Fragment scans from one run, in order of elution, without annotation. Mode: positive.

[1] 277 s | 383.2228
107.0496 ... 100
69.0706 ... 86
255.1020 ... 45
121.0652 ... 33
309.1490 ... 24
205.1228 ... 23
161.1329 ... 18
175.1488 ... 16
243.1020 ... 16
137.0599 ... 14

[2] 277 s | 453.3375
201.1642 ... 100
189.1641 ... 75
95.0861 ... 74
119.0859 ... 74
107.0860 ... 71
121.1016 ... 69
187.1487 ... 63
159.1172 ... 57
109.1016 ... 57
145.1014 ... 57

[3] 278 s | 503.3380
467.3164 ... 100
485.3270 ... 46
449.3066 ... 43
175.1485 ... 32
173.1327 ... 31
421.3117 ... 26
187.1487 ... 25
121.1017 ... 25
468.3192 ... 25
95.0861 ... 24

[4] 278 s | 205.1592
175.1485 ... 100
123.1171 ... 95
145.1014 ... 91
205.1590 ... 75
81.0705 ... 57
105.0703 ... 55
187.1483 ... 55
95.0861 ... 51
173.1327 ... 40
119.0859 ... 37

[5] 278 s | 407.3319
187.1485 ... 100
95.0861 ... 51
107.0860 ... 44
119.0859 ... 41
121.1016 ... 40
213.1642 ... 39
145.1014 ... 39
109.1016 ... 37
173.1327 ... 34
201.1640 ... 32

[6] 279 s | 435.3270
201.1641 ... 100
159.1171 ... 72
95.0861 ... 64
119.0859 ... 64
175.1484 ... 61
133.1015 ... 59
107.0860 ... 58
173.1328 ... 57
187.1485 ... 55
145.1014 ... 50

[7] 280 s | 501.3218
483.3115 ... 100
85.0654 ... 49
371.2584 ... 49
455.3175 ... 49
437.3067 ... 43
135.0807 ... 40
187.1485 ... 38
175.1484 ... 37
95.0861 ... 36
465.2997 ... 34

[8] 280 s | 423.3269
187.1484 ... 100
201.1640 ... 92
189.1640 ... 62
145.1014 ... 52
173.1328 ... 52
107.0860 ... 49
119.0859 ... 45
95.0861 ... 44
159.1170 ... 41
135.1170 ... 37

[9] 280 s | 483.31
201.1641 ... 100
133.1014 ... 32
119.0859 ... 32
173.1329 ... 29
145.1014 ... 26
203.1796 ... 25
175.1484 ... 24
121.1015 ... 23
187.1486 ... 23
95.0860 ... 23

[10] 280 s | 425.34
95.0861 ... 100
121.1016 ... 82
135.1171 ... 80
189.1642 ... 79
107.0860 ... 78
119.0859 ... 70
133.1014 ... 65
109.1016 ... 64
175.1485 ... 62
147.1170 ... 59

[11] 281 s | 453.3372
201.1641 ... 100
189.1640 ... 90
187.1484 ... 79
119.0859 ... 78
107.0860 ... 77
121.1017 ... 71
95.0860 ... 70
159.1170 ... 65
133.1015 ... 57
145.1014 ... 57

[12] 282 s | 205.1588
175.1483 ... 100
123.1171 ... 85
145.1013 ... 80
205.1590 ... 77
187.1483 ... 61
81.0705 ... 52
105.0703 ... 52
95.0860 ... 42
119.0859 ... 38
173.1328 ... 36

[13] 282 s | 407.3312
187.1482 ... 100
95.0860 ... 50
107.0859 ... 44
121.1015 ... 42
119.0858 ... 41
145.1013 ... 40
109.1015 ... 39
213.1639 ... 35
173.1326 ... 35
201.1638 ... 33

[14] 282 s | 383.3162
95.0860 ... 100
81.0705 ... 96
67.0549 ... 52
107.0495 ... 52
161.1325 ... 52
121.1015 ... 51
69.0706 ... 50
109.1016 ... 44
93.0704 ... 41
57.0707 ... 40

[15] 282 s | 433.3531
81.0705 ... 100
95.0860 ... 95
57.0707 ... 79
67.0549 ... 62
121.1014 ... 58
93.0704 ... 55
109.1016 ... 50
107.0860 ... 47
83.0861 ... 42
69.0706 ... 39

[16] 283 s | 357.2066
217.0862 ... 100
199.0757 ... 40
69.0706 ... 22
255.1018 ... 21
173.0964 ... 12
109.1015 ... 9
218.0895 ... 8
135.0807 ... 8
171.0805 ... 7
241.0861 ... 7

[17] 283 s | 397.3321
95.0860 ... 100
81.0705 ... 93
57.0707 ... 90
121.1015 ... 54
67.0549 ... 53
109.1016 ... 48
93.0704 ... 42
107.0860 ... 40
83.0861 ... 40
69.0706 ... 36

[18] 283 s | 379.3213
81.0706 ... 100
95.0862 ... 96
57.0708 ... 84
67.0550 ... 67
121.1017 ... 57
93.0706 ... 56
107.0861 ... 51
109.1017 ... 51
69.0707 ... 43
83.0862 ... 43

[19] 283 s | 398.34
95.0862 ... 100
81.0706 ... 98
57.0708 ... 92
67.0550 ... 59
121.1017 ... 48
109.1017 ... 47
93.0705 ... 45
69.0707 ... 40
83.0862 ... 40
107.0861 ... 40

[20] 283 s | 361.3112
93.0706 ... 100
121.1017 ... 97
107.0861 ... 87
81.0706 ... 84
95.0862 ... 77
67.0550 ... 66
135.1172 ... 56
57.0708 ... 45
79.0550 ... 43
109.1017 ... 42

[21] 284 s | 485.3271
95.0861 ... 100
119.0858 ... 95
187.1484 ... 90
203.1796 ... 79
189.1640 ... 72
439.2760 ... 72
107.0859 ... 70
121.1016 ... 62
147.1169 ... 62
159.1172 ... 60

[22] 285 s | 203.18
203.1794 ... 100
147.1168 ... 52
95.0859 ... 49
109.1014 ... 35
133.1012 ... 35
107.0858 ... 29
119.0857 ... 26
105.0702 ... 22
161.1325 ... 20
81.0704 ... 17

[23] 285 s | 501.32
119.0856 ... 100
175.1483 ... 90
95.0859 ... 88
173.1324 ... 86
189.1642 ... 86
201.1272 ... 83
187.1478 ... 78
107.0858 ... 74
483.3135 ... 74
133.1012 ... 73

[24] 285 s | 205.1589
175.1483 ... 100
145.1013 ... 92
205.1588 ... 90
123.1171 ... 80
187.1482 ... 65
81.0705 ... 59
95.0860 ... 52
119.0858 ... 45
105.0703 ... 45
107.0859 ... 42

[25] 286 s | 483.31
119.0859 ... 100
187.1484 ... 95
95.0860 ... 85
175.1484 ... 80
201.1637 ... 76
107.0859 ... 71
145.1011 ... 70
121.1013 ... 69
173.1328 ... 65
133.1013 ... 64

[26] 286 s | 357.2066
109.1016 ... 100
269.1538 ... 100
339.1957 ... 95
283.1330 ... 67
217.0861 ... 62
203.0707 ... 48
213.0914 ... 40
69.0706 ... 40
201.0914 ... 38
259.0970 ... 38

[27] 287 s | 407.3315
187.1484 ... 100
95.0861 ... 53
107.0860 ... 45
121.1015 ... 43
145.1014 ... 37
119.0859 ... 37
109.1016 ... 35
133.1014 ... 31
201.1640 ... 30
173.1326 ... 29

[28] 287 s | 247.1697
201.1641 ... 100
133.1015 ... 84
177.0913 ... 44
159.1171 ... 40
119.0859 ... 38
145.1015 ... 31
107.0861 ... 24
173.1328 ... 23
95.0860 ... 22
131.0859 ... 19

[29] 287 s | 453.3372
201.1639 ... 100
95.0860 ... 81
187.1482 ... 72
119.0857 ... 72
189.1640 ... 71
107.0858 ... 70
133.1013 ... 64
121.1013 ... 63
109.1015 ... 58
145.1012 ... 54

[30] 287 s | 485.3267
485.3284 ... 100
439.3228 ... 56
175.1483 ... 42
119.0859 ... 40
189.1640 ... 40
95.0860 ... 38
187.1482 ... 38
173.1327 ... 34
249.1485 ... 34
121.1016 ... 32

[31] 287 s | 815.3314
281.0996 ... 100
367.1366 ... 65
195.0629 ... 48
453.1732 ... 28
299.1103 ... 18
385.1470 ... 14
213.0734 ... 13
539.2104 ... 11
471.1847 ... 8
282.1031 ... 8

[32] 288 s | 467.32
187.1483 ... 100
119.0859 ... 95
95.0861 ... 80
173.1323 ... 61
245.1541 ... 61
175.1483 ... 61
215.1432 ... 60
121.1015 ... 60
145.1014 ... 60
185.1327 ... 59

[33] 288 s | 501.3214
187.1481 ... 100
95.0861 ... 74
483.3130 ... 65
121.1014 ... 64
119.0857 ... 64
201.1634 ... 55
189.1641 ... 54
107.0859 ... 52
175.1483 ... 49
145.1014 ... 48

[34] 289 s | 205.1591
175.1485 ... 100
145.1014 ... 91
205.1590 ... 81
187.1484 ... 68
123.1172 ... 66
107.0860 ... 51
121.1016 ... 49
95.0861 ... 48
81.0705 ... 44
105.0703 ... 44

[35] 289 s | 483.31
187.1485 ... 100
119.0860 ... 41
145.1015 ... 33
175.1485 ... 29
95.0861 ... 27
173.1329 ... 23
133.1013 ... 21
107.0861 ... 21
159.1173 ... 21
121.1016 ... 21

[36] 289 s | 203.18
203.1798 ... 100
147.1170 ... 73
133.1014 ... 50
95.0861 ... 50
119.0859 ... 39
109.1016 ... 38
105.0704 ... 37
107.0860 ... 31
161.1327 ... 31
81.0705 ... 23

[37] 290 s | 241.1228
241.1227 ... 100
137.0600 ... 99
149.0600 ... 51
131.0858 ... 45
117.0703 ... 29
121.0652 ... 22
105.0704 ... 14
226.0993 ... 11
91.0549 ... 11
181.1015 ... 10

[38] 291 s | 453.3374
121.1015 ... 100
201.1640 ... 77
95.0860 ... 73
189.1638 ... 71
107.0860 ... 69
133.1013 ... 65
159.1171 ... 64
187.1484 ... 63
119.0858 ... 62
161.1325 ... 58

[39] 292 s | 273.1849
159.1171 ... 100
131.0858 ... 98
117.0703 ... 89
145.1014 ... 74
273.1858 ... 74
171.1170 ... 61
173.1328 ... 46
213.1641 ... 41
157.1015 ... 36
129.0701 ... 34

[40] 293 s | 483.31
95.0860 ... 100
437.3066 ... 77
187.1483 ... 68
119.0859 ... 55
201.1637 ... 51
133.1013 ... 51
173.1325 ... 49
175.1484 ... 49
161.1323 ... 46
107.0860 ... 45

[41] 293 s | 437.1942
437.1933 ... 100
95.0859 ... 11
187.1482 ... 11
119.0858 ... 10
121.1013 ... 10
173.1326 ... 9
201.1276 ... 9
159.1168 ... 8
63.8902 ... 8
107.0860 ... 8

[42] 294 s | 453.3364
201.1638 ... 100
119.0857 ... 98
95.0860 ... 95
189.1637 ... 77
187.1482 ... 76
121.1014 ... 73
107.0858 ... 71
145.1013 ... 65
159.1168 ... 65
133.1012 ... 65

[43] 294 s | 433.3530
95.0859 ... 100
81.0704 ... 80
121.1013 ... 65
109.1014 ... 47
67.0548 ... 47
107.0858 ... 45
135.1167 ... 40
69.0705 ... 40
93.0703 ... 40
57.0706 ... 37

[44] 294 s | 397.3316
95.0859 ... 100
81.0704 ... 79
121.1013 ... 49
67.0549 ... 45
93.0703 ... 43
57.0706 ... 41
69.0705 ... 40
71.0861 ... 39
107.0858 ... 38
109.1015 ... 37

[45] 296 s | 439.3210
203.1431 ... 100
95.0859 ... 79
177.1637 ... 65
187.1481 ... 62
189.1275 ... 57
161.0960 ... 54
119.0857 ... 50
121.1013 ... 50
107.0858 ... 47
189.1635 ... 47

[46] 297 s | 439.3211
95.0859 ... 100
203.1431 ... 95
107.0858 ... 65
187.1482 ... 62
121.1014 ... 62
189.1638 ... 58
175.1481 ... 55
177.1638 ... 55
109.1015 ... 54
119.0857 ... 51

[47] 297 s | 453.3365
201.1640 ... 100
95.0860 ... 88
119.0858 ... 85
107.0859 ... 80
187.1482 ... 80
189.1639 ... 78
121.1014 ... 67
145.1012 ... 65
159.1168 ... 61
109.1015 ... 58

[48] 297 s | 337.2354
337.2339 ... 100
81.0702 ... 11
95.0860 ... 8
121.1016 ... 8
93.0704 ... 8
109.1013 ... 7
319.2099 ... 6
67.0549 ... 6
107.0856 ... 6
147.1170 ... 6

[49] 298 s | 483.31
483.3112 ... 100
173.1324 ... 55
133.1012 ... 52
119.0858 ... 49
121.1012 ... 48
175.1482 ... 46
95.0859 ... 43
145.1012 ... 41
159.1169 ... 41
437.3080 ... 40

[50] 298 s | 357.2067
339.1958 ... 100
269.1539 ... 93
109.1016 ... 87
283.1332 ... 66
217.0863 ... 54
213.0912 ... 46
203.0704 ... 43
201.0911 ... 37
69.0706 ... 37
357.2055 ... 36

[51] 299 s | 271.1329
211.1118 ... 100
239.1067 ... 80
179.0854 ... 67
91.0547 ... 48
167.0703 ... 38
105.0702 ... 35
196.0883 ... 30
271.1327 ... 28
207.0804 ... 24
224.0832 ... 21

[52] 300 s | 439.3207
95.0859 ... 100
187.1478 ... 99
203.1429 ... 90
189.1637 ... 79
177.1636 ... 68
119.0856 ... 66
189.1272 ... 65
121.1012 ... 64
107.0857 ... 58
175.1480 ... 58

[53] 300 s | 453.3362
189.1638 ... 100
201.1636 ... 97
95.0859 ... 80
187.1481 ... 76
119.0857 ... 75
107.0858 ... 71
133.1012 ... 67
121.1013 ... 64
159.1166 ... 59
109.1014 ... 57

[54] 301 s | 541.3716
481.3501 ... 100
541.3721 ... 43
482.3532 ... 22

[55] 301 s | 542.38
481.3500 ... 100
482.3533 ... 75
542.3751 ... 34
483.3554 ... 11

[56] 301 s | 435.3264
201.1640 ... 100
119.0859 ... 66
199.1485 ... 63
213.1641 ... 60
159.1170 ... 56
187.1484 ... 53
145.1014 ... 53
175.1483 ... 52
133.1014 ... 50
95.0860 ... 50

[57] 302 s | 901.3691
281.0998 ... 100
367.1368 ... 64
195.0630 ... 47
453.1738 ... 34
299.1105 ... 15
539.2108 ... 14
385.1473 ... 11
213.0736 ... 10
282.1032 ... 8
471.1842 ... 8

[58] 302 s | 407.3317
187.1484 ... 100
133.1014 ... 84
95.0860 ... 72
121.1015 ... 53
107.0859 ... 52
145.1013 ... 47
119.0859 ... 47
109.1015 ... 44
81.0705 ... 42
201.1640 ... 36

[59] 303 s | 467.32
187.1485 ... 100
119.0858 ... 97
95.0861 ... 86
151.0756 ... 84
121.1015 ... 84
201.1642 ... 76
107.0861 ... 76
175.1484 ... 75
145.1013 ... 74
135.0807 ... 73

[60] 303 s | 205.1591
205.1591 ... 100
121.1015 ... 59
145.1014 ... 58
107.0860 ... 50
175.1485 ... 49
187.1484 ... 49
95.0861 ... 39
163.1120 ... 39
119.0859 ... 31
105.0703 ... 28

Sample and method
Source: Euphorbiaceae
Acquired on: Q-Exactive Plus
Study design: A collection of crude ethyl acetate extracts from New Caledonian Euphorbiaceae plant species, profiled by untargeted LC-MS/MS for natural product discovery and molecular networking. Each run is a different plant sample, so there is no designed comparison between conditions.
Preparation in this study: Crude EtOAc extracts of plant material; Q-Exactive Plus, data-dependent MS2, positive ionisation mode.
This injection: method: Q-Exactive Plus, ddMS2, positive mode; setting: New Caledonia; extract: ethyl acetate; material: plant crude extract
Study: New Caledonian Euphorbiaceae part1
